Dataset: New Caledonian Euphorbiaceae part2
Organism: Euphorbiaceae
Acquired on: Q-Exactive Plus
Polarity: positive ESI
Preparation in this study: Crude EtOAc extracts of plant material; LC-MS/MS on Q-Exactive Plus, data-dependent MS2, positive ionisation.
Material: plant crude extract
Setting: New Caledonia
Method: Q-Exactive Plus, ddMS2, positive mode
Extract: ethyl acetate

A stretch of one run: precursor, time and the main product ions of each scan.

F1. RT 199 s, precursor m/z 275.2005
strong (>30%): 67.0548 81.0703 91.0545 93.0702 95.0859 105.0701 107.0857 119.0856 133.1011 147.1167 275.2000
medium (5-30%): 55.0549 69.0704 79.0547 83.0860 109.1011 121.1012 131.0854 134.1044 145.1010 148.1199 159.1167

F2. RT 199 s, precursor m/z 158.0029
strong (>30%): 106.9922 125.0026 128.9507
medium (5-30%): 55.9351 78.9975 90.9481 97.0079 115.9642 117.9596 135.9453 146.9612 153.9557
weak (<5%): 72.9376 73.9456 74.9380 88.9688 89.9403 107.9507 114.9716 117.9349 125.9609 158.0025

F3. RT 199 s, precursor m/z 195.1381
strong (>30%): 67.0548 81.0703 90.9481 91.0546 93.0702 95.0858 107.0857 118.9250 133.1011 135.1167 166.9950 185.0057
medium (5-30%): 55.9350 61.0113 69.0704 79.0547 81.0339 105.9172 136.9352 149.1321 159.1166 177.1272

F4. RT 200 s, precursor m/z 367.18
strong (>30%): 251.0952 269.1058 331.1575 349.1680 367.1768
medium (5-30%): 81.0704 213.0793 229.0747 239.0951 241.1107 243.0907 247.0847 255.0905 259.1212 270.1085 273.1006 279.0907 280.0978 287.1166 297.0998 313.1471 332.1605

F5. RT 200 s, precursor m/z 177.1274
strong (>30%): 159.1168 177.1273
medium (5-30%): 67.0548 79.0547 81.0704 91.0547 93.0702 95.0857 97.0652 105.0702 107.0858 117.0701 119.0494 121.1012 128.9509 131.0855 133.1012 135.0803 135.1173 135.9452 149.1325
weak (<5%): 119.0861

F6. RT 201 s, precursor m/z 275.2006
strong (>30%): 81.0703 91.0546 93.0703 95.0859 105.0701 107.0858 119.0857 133.1011 145.1013 147.1167 275.2002
medium (5-30%): 55.0549 67.0548 69.0705 79.0547 83.0859 121.1012 131.0856 135.1165 149.0957 159.1168 163.1116

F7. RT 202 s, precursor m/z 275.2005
strong (>30%): 67.0547 79.0547 81.0703 91.0545 93.0702 95.0858 105.0700 107.0857 119.0856 133.1011 147.1167 275.2001
medium (5-30%): 55.0549 69.0705 109.1012 117.0696 121.1013 131.0853 145.1009 159.1166 161.1326 163.1115

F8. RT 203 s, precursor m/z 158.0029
strong (>30%): 106.9921 125.0025 128.9507
medium (5-30%): 55.9350 78.9974 90.9480 97.0078 115.9641 117.9595 135.9452 146.9611
weak (<5%): 72.9376 73.9454 74.9379 76.9334 88.9688 89.9401 107.9506 114.9715 117.9348 125.9610 153.9555

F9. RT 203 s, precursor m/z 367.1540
strong (>30%): 337.1066 367.1527
medium (5-30%): 229.0736 269.1056 274.0982 275.1069 276.1123 292.1086 302.0929 305.1154 306.1228 320.1033 321.1111 331.1585 335.1261 336.1351 349.1688 351.1222 352.1311
weak (<5%): 241.1109 251.0945 261.0896

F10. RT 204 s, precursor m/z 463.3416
strong (>30%): 63.9346 63.9384 133.1010 135.1167 145.1012 159.1166 177.1271 199.1484 201.1631 409.3118
medium (5-30%): 97.0648 107.0858 119.0857 121.1014 161.1327 173.1326 175.1479 187.1481 215.1791 247.1692 391.2984 445.3303

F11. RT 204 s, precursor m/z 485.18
strong (>30%): 323.1272
medium (5-30%): 291.1015 324.1305 485.1822
weak (<5%): 292.1079 308.1024 309.1117 322.1191

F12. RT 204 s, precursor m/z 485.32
strong (>30%): 323.1273 485.3232
medium (5-30%): 291.1006 324.1308
weak (<5%): 292.1066 308.1042 309.1110 322.1191

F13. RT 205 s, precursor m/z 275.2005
strong (>30%): 81.0703 91.0546 93.0703 95.0860 105.0701 107.0859 119.0857 133.1011 147.1167 159.1165 275.2003
medium (5-30%): 55.0550 67.0548 69.0703 79.0548 109.1014 121.1014 131.0857 145.1013 149.0960 161.1322 173.1325

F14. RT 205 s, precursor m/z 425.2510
strong (>30%): 203.0524 425.2504
weak (<5%): 204.0559

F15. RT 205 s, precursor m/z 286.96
strong (>30%): 63.0002 64.9972 98.9844 124.9998 160.9763
medium (5-30%): 162.9734 222.9692 224.9651
weak (<5%): 65.0228 116.9949 126.0035 161.9796

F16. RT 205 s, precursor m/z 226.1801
strong (>30%): 69.0704 81.0703 83.0859 95.0858 97.1015 107.0857 121.1012 163.1478 180.1745 226.1799
medium (5-30%): 55.0549 57.0705 67.0548 71.0861 93.0702 97.0650 100.0759 111.0808 114.0914 124.1121 125.0963 173.1324

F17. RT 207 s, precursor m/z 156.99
strong (>30%): 97.0078 106.9921 115.9641 125.0024
medium (5-30%): 74.9380 78.9974 92.9483 133.9744
weak (<5%): 53.9397 60.9869 61.0112 63.0028 72.9376 73.9381 110.0712 113.9638 114.9655 116.0053 126.9553 130.0076 133.9500 148.0181

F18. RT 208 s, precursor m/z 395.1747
strong (>30%): 98.0967 311.1164
medium (5-30%): 63.9984 182.1538 312.1187
weak (<5%): 57.0704 85.0653 95.0858 96.0811 99.1001 183.1562 293.1067 294.0891

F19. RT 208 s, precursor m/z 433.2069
strong (>30%): 155.0701
medium (5-30%): 55.0549 83.0496 111.0442 127.0753 156.0734 173.0806 217.1068
weak (<5%): 73.0289 83.0860 89.0235 89.0601 101.0600 113.0597 129.0546 137.0596

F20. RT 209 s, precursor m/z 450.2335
strong (>30%): 155.0701
medium (5-30%): 63.9496 111.0441 156.0737 173.0806 217.1069 433.2068
weak (<5%): 55.0548 63.9460 73.0286 83.0494 83.0858 89.0601 127.0753 129.0546 261.1308 345.1505 389.1797

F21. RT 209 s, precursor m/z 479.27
strong (>30%): 63.9968
medium (5-30%): 155.0703 169.9192 208.1406 320.8377 409.1631

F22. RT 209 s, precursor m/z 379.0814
strong (>30%): 293.0804 321.0753
medium (5-30%): 294.0833 320.0667 336.0614 351.0849
weak (<5%): 290.0563 307.0596 318.0504 319.0585 322.0774 323.0894 335.0539 352.0846

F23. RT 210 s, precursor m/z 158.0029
strong (>30%): 106.9922 125.0025 128.9507
medium (5-30%): 55.9351 78.9975 90.9480 97.0079 115.9642 117.9596 135.9452 146.9611
weak (<5%): 72.9376 73.9454 74.9380 76.9334 88.9688 89.9402 107.9507 114.9717 117.9348 125.9610 153.9556

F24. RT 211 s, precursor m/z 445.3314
strong (>30%): 119.0856 121.1012 133.1012 135.1167 159.1166 173.1324 177.1272 199.1479
medium (5-30%): 63.9803 93.0702 95.0858 107.0857 109.1013 145.1011 147.1167 161.1323 187.1480 201.1632 213.1633 215.1791 409.3093 427.3203

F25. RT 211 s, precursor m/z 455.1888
strong (>30%): 455.1882
medium (5-30%): 63.9339 63.9377
weak (<5%): 108.0982 162.1578 270.1409

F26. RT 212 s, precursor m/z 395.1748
strong (>30%): 98.0967 311.1166
medium (5-30%): 182.1536 312.1191
weak (<5%): 96.0812 99.1001 214.0268 294.0908 395.1721

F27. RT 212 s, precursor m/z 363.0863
strong (>30%): 277.0855 305.0801 333.0751 363.0855
medium (5-30%): 249.0900 278.0881 291.0653 306.0853 320.0654 334.0792
weak (<5%): 55.0548 57.0340 102.0251 186.0608 274.0633 290.0569 301.6891 302.0563 304.0721 305.0469 319.0598 335.0898

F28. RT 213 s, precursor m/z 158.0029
strong (>30%): 106.9921 125.0024 128.9506
medium (5-30%): 55.9350 78.9974 90.9480 97.0078 107.9505 115.9641 117.9595 135.9451 146.9610 153.9556
weak (<5%): 72.9376 73.9453 74.9380 76.9334 88.9687 89.9402 114.9716 117.9348 125.9611

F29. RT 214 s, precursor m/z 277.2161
strong (>30%): 67.0548 79.0547 81.0702 93.0702 95.0857 107.0857 109.1012 111.0805 119.0854 121.1011 135.1165 277.2153
medium (5-30%): 55.0549 69.0704 71.0859 83.0861 91.0544 99.0806 105.0702 133.1011 147.1162 149.1322

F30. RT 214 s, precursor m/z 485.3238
strong (>30%): 485.3234
weak (<5%): 106.0774 193.9014 244.1550 335.9778 342.0468 354.3724 395.9960 408.1046

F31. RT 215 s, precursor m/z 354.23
strong (>30%): 354.2324
medium (5-30%): 69.0699 71.0860 81.0702 294.2422 294.9533 317.1936 335.2040

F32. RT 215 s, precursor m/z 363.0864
strong (>30%): 277.0854 305.0801 333.0752 363.0855
medium (5-30%): 278.0889 291.0639 306.0839 320.0670 334.0784
weak (<5%): 249.0895 261.0544 274.0625 290.0568 292.0714 302.0567 304.0725 319.0594 335.0911

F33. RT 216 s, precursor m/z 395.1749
strong (>30%): 98.0967 311.1165
medium (5-30%): 182.1540
weak (<5%): 57.0705 69.0704 85.0651 96.0809 99.1000 293.1060 294.0912 312.1186 395.1718

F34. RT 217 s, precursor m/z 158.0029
strong (>30%): 106.9921 125.0025 128.9507
medium (5-30%): 55.9351 74.9380 78.9975 90.9480 97.0079 115.9641 117.9596 135.9452 146.9612
weak (<5%): 72.9377 73.9455 76.9334 88.9688 107.9506 114.9716 117.9348 125.9609 133.9745 153.9557

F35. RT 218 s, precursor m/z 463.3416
strong (>30%): 95.0859 107.0858 109.1014 121.1013 133.1012 135.1168 159.1168 173.1324 175.1482 181.1221 187.1480 199.1479 217.1585 235.1689 409.3098 427.3207
medium (5-30%): 97.0651 119.0857 145.1011 147.1168 161.1324 177.1274

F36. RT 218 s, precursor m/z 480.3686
strong (>30%): 63.9387 95.0858 107.0859 109.1012 121.1013 133.1015 135.1169 145.1012 159.1165 161.1321 173.1323 175.1476 181.1226 187.1480 195.1380 199.1484 217.1588 235.1685 391.2986 409.3100 427.3205 445.3307

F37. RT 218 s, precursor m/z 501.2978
strong (>30%): 501.2959
medium (5-30%): 63.9825 63.9863 397.0864
weak (<5%): 114.0916 196.9001 483.2780

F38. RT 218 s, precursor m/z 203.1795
strong (>30%): 84.9601 95.0859 105.0701 109.1014 119.0857 133.1012 147.1167 203.1793
medium (5-30%): 57.0706 69.0705 81.0704 91.0548 93.0702 107.0858 121.1013 123.1170 135.1166 148.1200 161.1324 162.9733 175.1479 180.9841

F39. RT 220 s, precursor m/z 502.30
strong (>30%): 502.3002
medium (5-30%): 77.0687 96.0817 156.9701 167.1176 261.9620 299.1942 467.0940

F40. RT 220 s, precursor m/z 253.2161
strong (>30%): 55.0549 67.0549 69.0704 81.0704 83.0860 93.0704 95.0859 97.1015 109.1014 121.1014 133.1012 135.1169 147.1165
medium (5-30%): 57.0706 79.0546 99.0805 107.0858 119.0856 123.1167 161.1324 170.0476 217.1954

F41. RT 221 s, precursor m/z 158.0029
strong (>30%): 106.9921 125.0025 128.9507
medium (5-30%): 55.9351 78.9975 97.0079 115.9642 117.9595 135.9452 146.9611
weak (<5%): 63.0027 72.9376 73.9453 74.9380 76.9334 88.9688 90.9480 107.9506 114.9716 117.9349 125.9610 153.9557

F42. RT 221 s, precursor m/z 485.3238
strong (>30%): 485.3234
medium (5-30%): 63.9825
weak (<5%): 67.0693 68.0839 101.8812 295.7715 395.1137 457.9868 467.3159

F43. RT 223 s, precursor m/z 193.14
strong (>30%): 119.0492
medium (5-30%): 100.0760 120.0525 193.1416
weak (<5%): 72.0449 91.0544 109.0650

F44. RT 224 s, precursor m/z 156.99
strong (>30%): 106.9922 115.9642 125.0026
medium (5-30%): 74.9381 78.9975 92.9485 97.0079 133.9746
weak (<5%): 53.9398 61.0113 63.0028 72.9376 110.0715 113.9640 114.9658 116.0053 126.9555 130.0078 133.9501 144.9660 148.0185 151.9607

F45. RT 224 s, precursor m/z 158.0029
strong (>30%): 106.9923 125.0027
medium (5-30%): 55.9351 78.9976 97.0080 115.9643 117.9597 128.9509 135.9454 146.9613
weak (<5%): 63.0028 72.9377 73.9455 74.9381 76.9336 88.9689 89.9403 90.9481 107.9507 114.9719 117.9349 153.9558

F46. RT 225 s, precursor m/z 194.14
strong (>30%): 119.0494 120.0527
medium (5-30%): 100.0761 121.0552
weak (<5%): 72.0450 73.0483 91.0544 92.0579 101.0794 109.0651 135.0440 166.9953 185.0060

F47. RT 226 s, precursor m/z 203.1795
strong (>30%): 95.0859 105.0702 107.0858 109.1014 119.0857 133.1012 147.1167 161.1324 203.1794
medium (5-30%): 55.0549 57.0706 67.0547 69.0705 81.0704 84.9602 91.0546 93.0702 121.1013 123.1169 148.1197 162.9732 175.1481

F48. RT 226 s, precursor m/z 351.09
strong (>30%): 277.0854 289.0492 307.0959 321.0754 351.0858
medium (5-30%): 217.0641 246.0670 249.0908 261.0544 262.0623 265.0853 275.0699 290.0547 291.0651 293.0804 303.0645 305.0800 306.0514 308.1001 319.0605 322.0798 333.0757

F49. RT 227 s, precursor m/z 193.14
strong (>30%): 119.0492
medium (5-30%): 100.0760 120.0525 193.1416
weak (<5%): 72.0449 91.0544 107.0857 109.0650 135.0438 135.1173

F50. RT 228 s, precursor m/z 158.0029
strong (>30%): 106.9921 125.0025
medium (5-30%): 55.9350 78.9974 97.0079 115.9642 117.9596 128.9507 135.9452 146.9611
weak (<5%): 63.0027 72.9376 73.9455 74.9380 76.9334 88.9688 90.9479 107.9505 114.9716 117.9348 153.9555 158.0028

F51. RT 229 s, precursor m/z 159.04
strong (>30%): 55.9351 103.0545 106.9922 125.0026 128.9508 159.0439
medium (5-30%): 72.9377 76.9335 78.9975 88.9688 90.9481 97.0079 107.9507 114.9717 117.0336 117.9596 135.9453 146.9612 153.9557
weak (<5%): 73.9454 117.9351 125.9611

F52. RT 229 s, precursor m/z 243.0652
strong (>30%): 157.0646 173.0595 175.0389 185.0596 195.0441 197.0596 201.0545 213.0544 225.0544 243.0648
medium (5-30%): 68.9975 84.9599 129.0697 135.0439 141.0698 143.0491 167.0491 169.0645 187.0754 198.0655 214.0578 215.0704

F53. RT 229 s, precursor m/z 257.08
strong (>30%): 105.0337 135.0804 227.0700 239.0699
medium (5-30%): 106.0370 136.0839 197.0596 199.0753 215.0704 224.0466 240.0736 257.0805
weak (<5%): 55.0185 101.9501 167.0490 171.0799 197.0962 197.9739 225.0546 228.0728 229.0853 234.9514

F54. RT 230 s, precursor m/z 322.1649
strong (>30%): 135.0440 161.0595
medium (5-30%): 131.0490 227.0703 277.1069
weak (<5%): 79.0214 259.0973 261.1256 279.0304

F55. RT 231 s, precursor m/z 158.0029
strong (>30%): 106.9922 125.0026
medium (5-30%): 55.9351 74.9380 78.9975 97.0079 115.9643 117.9596 128.9508 135.9453 146.9612
weak (<5%): 63.0027 72.9377 76.9335 88.9689 89.9402 90.9480 107.9507 114.9718 117.9350 133.9747 153.9559

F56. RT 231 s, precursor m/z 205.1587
strong (>30%): 147.1167 187.1480 205.1586
medium (5-30%): 71.0497 81.0703 84.9601 93.0700 95.0858 105.0701 107.0857 113.0963 113.9637 119.0856 121.1012 131.0855 135.1170 145.1012 159.1171 161.1324 163.1476
weak (<5%): 109.1015 111.0805

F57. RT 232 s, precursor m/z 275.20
strong (>30%): 135.0440
medium (5-30%): 55.0548 67.0547 81.0704 91.0546 93.0701 95.0857 105.0701 107.0856 119.0856 121.1012 131.0490 131.0855 133.1011 136.0478 145.1013 147.1167 159.0437 159.1167 161.0596 161.1324 275.1999

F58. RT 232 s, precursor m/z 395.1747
strong (>30%): 98.0967 311.1167
medium (5-30%): 65.0073 182.1540
weak (<5%): 57.0705 65.0037 96.0810 99.1000 312.1171 395.1716

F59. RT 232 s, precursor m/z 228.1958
strong (>30%): 67.0549 81.0703 83.0860 95.0858 109.1014 212.0651
medium (5-30%): 55.0550 69.0705 93.0703 97.1015 105.0702 107.0856 111.0808 119.0856 123.1168 133.1012 142.9504 147.1166 175.1482 183.0802
weak (<5%): 85.0652 96.0893

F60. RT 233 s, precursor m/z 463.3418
strong (>30%): 95.0858 107.0856 121.1012 133.1011 135.1167 173.1326 175.1482 177.1272 187.1480 199.1480
medium (5-30%): 93.0703 109.1014 119.0858 145.1007 147.1171 149.1324 159.1167 161.1326 181.1223 217.1570 235.1693 409.3112
